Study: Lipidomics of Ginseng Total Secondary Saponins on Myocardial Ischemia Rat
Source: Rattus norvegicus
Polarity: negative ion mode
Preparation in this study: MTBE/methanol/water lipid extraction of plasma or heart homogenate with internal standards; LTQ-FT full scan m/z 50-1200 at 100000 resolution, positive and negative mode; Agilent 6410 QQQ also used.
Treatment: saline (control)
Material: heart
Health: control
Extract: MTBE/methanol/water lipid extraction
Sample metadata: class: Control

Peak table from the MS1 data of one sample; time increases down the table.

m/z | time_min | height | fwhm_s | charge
713.474 | 3.31 | 6.4e3 | 7 | -
740.493 | 3.31 | 4.9e3 | 4 | -
826.558 | 3.42 | 5.4e3 | 4 | -
853.578 | 3.42 | 5.1e3 | 4 | -
904.576 | 3.42 | 2.7e3 | 4 | -
949.673 | 3.51 | 9.9e3 | 5 | 1
724.506 | 3.84 | 1.8e3 | 12 | -
740.493 | 3.99 | 2.5e3 | 16 | -
740.493 | 4.61 | 1.3e3 | 9 | -
724.506 | 4.68 | 1.6e3 | 14 | -
853.578 | 5.39 | 3.0e3 | 28 | -
740.493 | 5.41 | 4.2e3 | 33 | 1
874.274 | 5.46 | 2.3e3 | 9 | -
724.506 | 5.50 | 2.2e3 | 11 | -
717.314 | 5.66 | 2.8e3 | 14 | -
699.304 | 5.66 | 2.0e3 | 8 | -
685.288 | 5.72 | 2.6e3 | 5 | -
661.277 | 5.74 | 1.1e4 | 5 | 1
843.251 | 5.74 | 3.3e3 | 20 | -
784.206 | 5.75 | 2.3e3 | 9 | -
601.256 | 5.81 | 1.0e4 | 4 | -
842.248 | 5.83 | 6.3e3 | 28 | -
832.219 | 5.86 | 1.9e3 | 11 | -
796.205 | 6.03 | 2.0e3 | 15 | -
599.239 | 6.28 | 2.5e3 | 8 | -
767.198 | 6.34 | 3.1e3 | 12 | -
832.183 | 6.39 | 2.7e3 | 4 | -
766.195 | 6.41 | 6.7e3 | 21 | -
597.221 | 6.43 | 9.9e2 | 8 | -
575.240 | 6.47 | 4.4e3 | 11 | -
701.320 | 6.48 | 2.3e3 | 4 | -
764.179 | 6.50 | 2.8e3 | 19 | -
805.411 | 6.52 | 2.8e3 | 9 | -
623.225 | 6.52 | 2.4e3 | 7 | -
661.258 | 6.56 | 1.7e3 | 21 | -
661.316 | 6.56 | 1.2e3 | 8 | -
751.246 | 6.57 | 8.7e3 | 17 | 1
819.234 | 6.57 | 2.5e3 | 16 | -
669.262 | 6.57 | 2.1e3 | 7 | -
601.226 | 6.61 | 4.7e3 | 21 | -
687.272 | 6.61 | 2.5e3 | 7 | -
759.361 | 6.65 | 1.0e4 | 9 | 1
685.276 | 6.65 | 3.0e3 | 15 | -
827.200 | 6.67 | 3.3e3 | 24 | 1
838.595 | 6.67 | 2.0e3 | 12 | -
681.195 | 6.68 | 2.7e3 | 5 | -
623.211 | 6.68 | 2.1e3 | 13 | -
828.555 | 6.70 | 7.9e3 | 25 | 1
939.644 | 6.70 | 5.5e3 | 21 | 1
760.216 | 6.70 | 3.5e3 | 17 | -
918.495 | 6.70 | 1.9e3 | 23 | -
600.970 | 6.70 | 1.3e3 | 5 | -
966.663 | 6.72 | 9.1e3 | 24 | 1
649.255 | 6.72 | 8.7e3 | 15 | 1
685.207 | 6.72 | 3.9e3 | 17 | 1
828.570 | 6.72 | 3.3e3 | 8 | -
686.232 | 6.72 | 2.9e3 | 13 | -
707.198 | 6.72 | 2.1e3 | 15 | -
708.215 | 6.72 | 2.1e3 | 15 | -
601.511 | 6.72 | 9.2e2 | 12 | -
600.991 | 6.72 | 7.8e2 | 14 | -
433.237 | 6.74 | 3.4e3 | 12 | -
569.229 | 6.74 | 2.5e3 | 10 | -
667.243 | 6.74 | 1.5e3 | 10 | -
601.032 | 6.74 | 8.3e2 | 10 | -
625.255 | 6.76 | 1.4e4 | 17 | 1
759.212 | 6.76 | 9.9e3 | 24 | -
742.500 | 6.76 | 5.0e3 | 24 | -
716.474 | 6.76 | 4.1e3 | 25 | -
601.207 | 6.76 | 2.9e3 | 16 | 1
753.195 | 6.76 | 2.3e3 | 14 | -
647.237 | 6.76 | 2.2e3 | 11 | -
601.078 | 6.76 | 1.4e3 | 11 | 3
601.107 | 6.76 | 1.2e3 | 7 | 3
623.201 | 6.76 | 1.1e3 | 8 | -
639.211 | 6.78 | 4.8e3 | 16 | -
512.300 | 6.78 | 2.9e3 | 7 | -
601.335 | 6.78 | 1.8e3 | 10 | -
601.097 | 6.78 | 1.2e3 | 13 | 3
600.957 | 6.78 | 1.1e3 | 9 | -
601.417 | 6.78 | 1.1e3 | 9 | -
601.378 | 6.78 | 9.4e2 | 10 | -
601.442 | 6.78 | 8.7e2 | 7 | -
735.172 | 6.79 | 1.8e3 | 26 | -
602.316 | 6.79 | 8.1e2 | 10 | -
975.660 | 6.81 | 1.3e4 | 8 | 1
1088.744 | 6.81 | 6.9e3 | 10 | 1
727.336 | 6.83 | 9.4e3 | 8 | 1
941.639 | 6.83 | 1.4e3 | 23 | -
610.223 | 6.85 | 1.4e3 | 11 | -
677.209 | 6.88 | 2.0e3 | 11 | -
609.221 | 6.90 | 4.9e3 | 15 | -
588.243 | 6.90 | 4.7e3 | 13 | -
587.228 | 6.92 | 1.3e3 | 8 | -
654.303 | 6.96 | 7.4e3 | 8 | 1
512.300 | 6.98 | 6.0e3 | 8 | -
734.168 | 6.99 | 5.4e3 | 15 | -
712.287 | 6.99 | 2.7e3 | 5 | -
687.293 | 6.99 | 1.5e3 | 17 | -
759.362 | 7.01 | 1.2e4 | 8 | 1
